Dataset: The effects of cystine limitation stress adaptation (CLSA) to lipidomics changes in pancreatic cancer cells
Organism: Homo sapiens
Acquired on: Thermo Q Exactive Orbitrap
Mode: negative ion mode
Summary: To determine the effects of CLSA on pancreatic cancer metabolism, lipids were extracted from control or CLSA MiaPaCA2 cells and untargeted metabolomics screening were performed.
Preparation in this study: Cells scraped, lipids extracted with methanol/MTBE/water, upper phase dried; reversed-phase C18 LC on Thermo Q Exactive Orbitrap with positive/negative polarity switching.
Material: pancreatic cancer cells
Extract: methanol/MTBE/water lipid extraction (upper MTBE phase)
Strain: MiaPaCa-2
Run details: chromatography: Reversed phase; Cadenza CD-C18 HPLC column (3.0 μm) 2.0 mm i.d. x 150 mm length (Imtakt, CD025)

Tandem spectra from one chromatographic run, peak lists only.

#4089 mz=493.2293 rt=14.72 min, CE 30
strong (>30%): 61.9882 87.0094 115.0267 174.8394 177.8281 200.8572 209.8959 218.0723 235.7764 259.1188 271.2111 284.2004 332.7396 332.7609 355.9951 376.8289 377.0181 403.2732

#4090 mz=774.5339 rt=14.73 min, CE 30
strong (>30%): 281.2488 295.2283
medium (5-30%): 88.9510 189.2225 233.7496 242.7828 300.8388 317.1129 378.8727 437.2033 541.0347

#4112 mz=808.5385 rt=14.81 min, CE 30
strong (>30%): 255.2332
medium (5-30%): 111.0827 285.2074 299.2593 329.2487
weak (<5%): 67.9275 82.0930 93.9840 117.8634 170.9979 243.7787 330.9171 365.9597 375.0632 619.5142 655.7150

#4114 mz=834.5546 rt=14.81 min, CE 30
strong (>30%): 281.2486
medium (5-30%): 111.0825 285.2072
weak (<5%): 60.0025 61.9099 63.0062 66.8867 70.0113 88.9633 113.0643 144.0809 153.8584 194.8013 282.2515 543.4063 641.9321

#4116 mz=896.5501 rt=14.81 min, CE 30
strong (>30%): 69.0875 69.0897 301.2173 327.2331
medium (5-30%): 83.9486 115.9692 149.9848 210.0173 212.0153 232.2331 235.2190 243.0064 245.7953 497.4551 654.1329 827.0109

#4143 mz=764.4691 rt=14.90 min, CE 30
strong (>30%): 255.2331 297.2438
medium (5-30%): 60.0488 61.9882 72.9722 97.0096 175.9242 300.1523 358.9229 596.0424 728.4938

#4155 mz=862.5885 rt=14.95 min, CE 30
strong (>30%): 281.2487 295.2281
medium (5-30%): 78.9593 168.0438
weak (<5%): 122.1345 152.9968 224.0695 255.2336 261.1695 296.2317 448.0884 456.7976 488.3132 582.5307 619.5050 622.3037 636.3602 699.6001

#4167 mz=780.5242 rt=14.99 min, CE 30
strong (>30%): 70.0700 71.0850 134.8788 267.2326 281.2478 288.8296 326.6563 344.1400 346.8388 360.7980 423.2212 502.0509 522.1555 534.1896 633.4193 662.6890

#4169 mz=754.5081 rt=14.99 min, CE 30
strong (>30%): 69.0480 69.0501
medium (5-30%): 58.9047 110.8935 113.0983 113.1089 116.0539 123.0505 140.0125 162.1597 241.2573 257.2635 260.0610 398.0777 436.2838 458.2725 542.0160

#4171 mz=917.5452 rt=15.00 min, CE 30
strong (>30%): 241.0122 283.2643
medium (5-30%): 70.9225 78.9593 95.9107 106.0511 223.0015 317.2133 339.7455 446.7395 451.1060 557.5488 723.7328 732.6538 747.4130 901.3235

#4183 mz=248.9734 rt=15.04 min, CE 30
strong (>30%): 248.9734
medium (5-30%): 112.9867
weak (<5%): 228.9901

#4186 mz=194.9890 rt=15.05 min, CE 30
strong (>30%): 130.9935
weak (<5%): 92.9297 131.9970 151.0774 194.9895

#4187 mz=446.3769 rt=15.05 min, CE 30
strong (>30%): 446.3770
weak (<5%): 57.0344 61.9882 87.0093 89.0251 99.0461 151.1755 163.0771

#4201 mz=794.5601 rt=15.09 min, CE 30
strong (>30%): 255.2331 271.2281
weak (<5%): 93.0594 602.5188 673.9520

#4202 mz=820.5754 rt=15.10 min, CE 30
strong (>30%): 281.2487
medium (5-30%): 271.2282
weak (<5%): 67.9332 72.9820 94.9494 115.9796 136.1044 137.1264 168.0436 255.2328 272.2318 297.2443 363.9818 406.1887 450.5381 496.3045 500.1023

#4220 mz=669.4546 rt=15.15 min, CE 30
strong (>30%): 407.2233 612.3840
medium (5-30%): 61.9882 67.0945 94.9007 110.1017 191.2334 230.7362 245.1420 287.9622 332.2328 389.7898 389.9673 462.1049 505.8211 568.3931 578.6363 627.5004

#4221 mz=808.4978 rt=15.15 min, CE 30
strong (>30%): 89.0163 125.1222 135.0975 139.0083 216.9778 301.2170 346.9865

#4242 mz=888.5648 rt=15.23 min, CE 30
strong (>30%): 112.9867
medium (5-30%): 281.2482 522.6064
weak (<5%): 63.9089 65.9823 160.1425 161.8314 223.8806 243.0496 295.2286 354.6935 513.1146

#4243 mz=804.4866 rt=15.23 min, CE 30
strong (>30%): 78.9594 152.9968 253.2174 281.2482 283.2438 327.2335
medium (5-30%): 61.9529 117.9775 138.1535 208.0154 275.2361 299.2601 429.2389 456.6611 579.7167 614.7146 682.3870 778.0453

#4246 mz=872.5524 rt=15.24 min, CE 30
strong (>30%): 69.0617 69.0637 277.2176 301.2183 303.2328 327.2333
medium (5-30%): 78.9596 81.0655 257.2267 283.2435 284.8637 340.0490 401.8214 528.1504 860.8612

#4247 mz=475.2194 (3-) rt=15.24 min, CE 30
strong (>30%): 112.9866 128.3120 130.3727 135.7056 186.4414 202.4217 214.6559 217.2697 263.3807 265.3073 279.8013 359.7727 661.0443 1128.1484 1226.0029

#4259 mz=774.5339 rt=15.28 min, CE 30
strong (>30%): 281.2488 295.2281
medium (5-30%): 61.9883 70.9452 70.9470 140.0128
weak (<5%): 56.0696 78.9593 85.0453 90.9458 141.8280 296.2307 420.0702 729.8237

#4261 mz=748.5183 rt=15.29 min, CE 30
strong (>30%): 255.2330 295.2279
medium (5-30%): 96.0144 101.8735 115.1186 122.0655 131.8790 254.0458 435.7801 454.2866 634.8380 744.1044

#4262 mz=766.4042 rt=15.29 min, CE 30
strong (>30%): 61.9883 74.0465 90.1091 167.9655 267.2328 274.2384 367.2698 421.6970 491.6821 589.9881

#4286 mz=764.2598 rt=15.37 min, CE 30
strong (>30%): 115.9217
medium (5-30%): 55.9927 78.9593 158.9761 223.7609 255.2329 279.8034 284.9332 291.0820 315.7086 356.2546 359.8754 562.6337

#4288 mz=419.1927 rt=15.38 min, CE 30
strong (>30%): 61.9882 87.0094 99.0462 112.9866
medium (5-30%): 95.0511 97.0672 111.1436 129.8412 142.1483 159.0675 190.8225 255.0051 282.0272 318.9810 403.6804 405.4742 409.1868

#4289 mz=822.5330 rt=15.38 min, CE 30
strong (>30%): 253.2174
medium (5-30%): 168.0438 255.2328 295.2281 301.2174
weak (<5%): 192.2340 257.2269 261.2374 278.7072 281.2491 307.2945 308.1634 311.1834 333.8108 340.6904 354.8262 418.0489 489.5236

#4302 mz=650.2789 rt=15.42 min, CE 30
strong (>30%): 61.9882 211.8180 227.8281 283.2619 557.7897 629.3104

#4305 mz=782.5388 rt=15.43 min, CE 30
strong (>30%): 68.9599
medium (5-30%): 56.0422 61.9882 61.9996 68.9619 79.8730 83.0509 105.9372 193.1241 236.1188 342.2428 343.2281 438.2994

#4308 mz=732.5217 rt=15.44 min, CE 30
strong (>30%): 281.2486
medium (5-30%): 62.9197 271.2276 616.0374 687.2463 715.5785
weak (<5%): 89.0136 98.8799 192.9892 240.9300 295.2271 380.9451 508.4333

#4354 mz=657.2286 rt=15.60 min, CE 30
strong (>30%): 61.9882
weak (<5%): 71.0867 118.1171 508.6670

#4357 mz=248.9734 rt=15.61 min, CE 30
strong (>30%): 248.9734
medium (5-30%): 112.9867

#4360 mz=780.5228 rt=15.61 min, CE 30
strong (>30%): 271.2280
medium (5-30%): 57.0343 78.9594 97.0667 100.8507 123.0353 152.9966 184.8557 223.0013 227.2028 232.2652 241.0125 255.2325 312.1791 367.7622 438.3000 455.3102 640.3790

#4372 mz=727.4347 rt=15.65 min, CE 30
strong (>30%): 61.9882 152.9968 227.2025
medium (5-30%): 175.8514 190.7985 215.8137 220.1517 243.1644 253.2168 264.8776 267.0318 389.2118 412.9786 420.2231 576.2615 676.8323

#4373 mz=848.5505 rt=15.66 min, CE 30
strong (>30%): 277.2175 279.2329
medium (5-30%): 168.0441 251.2022 281.2481 301.2179 303.2330 547.6938 786.7335 807.1117
weak (<5%): 104.9668 722.8674 735.4315 782.1678

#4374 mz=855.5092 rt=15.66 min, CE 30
strong (>30%): 152.9964 241.0120 253.2177 303.2330
medium (5-30%): 78.9593 87.0946 87.0975 87.8955 91.9545 214.9097 223.0016 227.2021 232.8297 297.0393 329.2489 490.5762 702.0740

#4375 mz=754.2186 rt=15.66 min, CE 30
strong (>30%): 115.9216
medium (5-30%): 81.0172 241.0116 433.4751 652.6252 732.2615

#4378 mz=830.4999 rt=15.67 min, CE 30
strong (>30%): 61.9882 78.9594 152.9967 279.2329
medium (5-30%): 64.0316 77.0338 121.9247 126.9328 241.0127 291.8912 327.0255 381.0578 797.6580

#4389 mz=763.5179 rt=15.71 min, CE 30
strong (>30%): 69.0145 69.0165 168.0440 255.2332 297.2443 703.5442
medium (5-30%): 112.9862 138.8374 178.9435 202.9650 217.1677 221.0039 267.0310 616.7133 638.1715

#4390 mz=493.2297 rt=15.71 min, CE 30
strong (>30%): 61.9882 87.0093
medium (5-30%): 72.9711 82.9497 99.0461 124.8752 125.8893 127.0411 145.0513 177.2106 224.2456 259.1182 372.3244 397.0824 416.4474

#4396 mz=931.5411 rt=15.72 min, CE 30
strong (>30%): 152.9967 241.0116 303.2330 329.2489
medium (5-30%): 78.9593 89.9890 107.9754 118.1352 121.1067 166.8264 304.2361 330.2525 355.3112 355.3337 471.7612 494.1733 545.2267 852.8109

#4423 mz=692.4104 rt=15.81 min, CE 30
strong (>30%): 227.2021
medium (5-30%): 255.2331
weak (<5%): 56.9325 61.9882 78.9595 82.9741 85.0044 101.9204 135.9816 225.1865 227.8243 253.2172 423.5053 535.7553 545.7266 623.3490

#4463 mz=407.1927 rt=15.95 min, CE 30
strong (>30%): 56.0837 57.9730 61.9882 74.9005 87.0095 99.0460 137.8782 201.9604 348.7451

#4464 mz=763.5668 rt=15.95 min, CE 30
strong (>30%): 168.0438 227.2022 703.5421
medium (5-30%): 61.9881 71.9364 82.0066 98.1057 140.8297 178.1817 221.9441 373.2650 708.5699

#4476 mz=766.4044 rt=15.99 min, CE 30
strong (>30%): 265.2172 267.2323
medium (5-30%): 68.9958 80.8835 122.8387 345.2442

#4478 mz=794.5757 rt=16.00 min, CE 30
strong (>30%): 303.2329
medium (5-30%): 84.9914 423.4839 508.3397

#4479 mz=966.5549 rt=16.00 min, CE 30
strong (>30%): 112.9867
weak (<5%): 149.0232 154.0039 195.8886 201.1992 361.1160 378.9736 824.2781

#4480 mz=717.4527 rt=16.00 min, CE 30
strong (>30%): 152.9968 253.2174
medium (5-30%): 78.9593 91.0315 142.8949 194.2058 341.7458 342.3638 343.0588 353.2943 575.8089 677.5110

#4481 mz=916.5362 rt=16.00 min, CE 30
strong (>30%): 112.9867
medium (5-30%): 69.0614 69.0634
weak (<5%): 107.8817 133.9628 369.3463 681.0952 744.0345

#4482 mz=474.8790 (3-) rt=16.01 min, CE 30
strong (>30%): 112.9866 1117.3519
medium (5-30%): 104.7207 105.7687 109.8660 114.1887 114.2923 115.7801 189.6954 296.4707 640.2476 928.1851

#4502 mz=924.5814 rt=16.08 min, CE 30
strong (>30%): 327.2332 329.2489
medium (5-30%): 78.9594 168.0440 224.0700 283.2433 285.2587 330.2522
weak (<5%): 155.9219 229.1964 328.2372 367.6675 457.5072 543.2869 552.3092 554.3267 565.2162 885.0766

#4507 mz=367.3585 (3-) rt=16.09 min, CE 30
strong (>30%): 367.3584
medium (5-30%): 97.2617
weak (<5%): 101.0867 163.2358 202.1253 212.6065 215.3841 245.2878 263.0108 271.9096 315.4269 446.9429 544.8221 680.6003 830.4811 1014.4269 1089.5609

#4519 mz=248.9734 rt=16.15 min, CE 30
strong (>30%): 248.9733
medium (5-30%): 112.9867
weak (<5%): 228.9899

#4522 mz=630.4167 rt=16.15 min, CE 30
strong (>30%): 199.1710 227.2021
medium (5-30%): 135.9813 255.2331
weak (<5%): 54.8977 60.9455 68.9126 73.9563 123.9038 142.0006 193.0542 246.1738 347.0121 402.2075 630.4141

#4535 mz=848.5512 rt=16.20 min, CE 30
strong (>30%): 253.2175 327.2332
medium (5-30%): 168.0439 224.0696 283.2433
weak (<5%): 59.0136 69.9293 78.9594 229.1965 249.1862 254.2212 281.2486 328.2367 478.2953

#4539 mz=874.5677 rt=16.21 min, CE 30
strong (>30%): 301.2174 303.2334 305.2485
medium (5-30%): 89.0001 224.0703 257.2277 265.9564 278.2165 279.2326 400.0889 400.1186 403.2388 681.3881 832.8531

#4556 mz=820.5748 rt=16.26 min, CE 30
strong (>30%): 271.2280 281.2487
medium (5-30%): 78.9593 152.9966 283.2646
weak (<5%): 61.9883 96.9704 135.8498 168.0441 255.2329 272.2306 282.2519 288.9292 295.2279 308.7146 394.3592 621.6964 734.9749

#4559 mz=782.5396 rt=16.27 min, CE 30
strong (>30%): 69.0138
medium (5-30%): 56.0710 61.9883 69.0156 69.0698 271.0735 330.3391 343.2282 375.0740 378.6974 474.5252 510.2600 652.8915 677.7674 681.8759 704.6340 724.8447 745.9563

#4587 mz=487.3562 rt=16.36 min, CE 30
strong (>30%): 68.9001 112.9866
medium (5-30%): 58.9416 59.9256 68.9958 71.0786 83.8855 87.0886 302.9868 322.9925 342.9992 383.8391

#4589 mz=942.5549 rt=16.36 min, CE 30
strong (>30%): 112.9867
weak (<5%): 104.1118 166.1359 215.8888 227.8157 279.2328 321.6728 394.4259
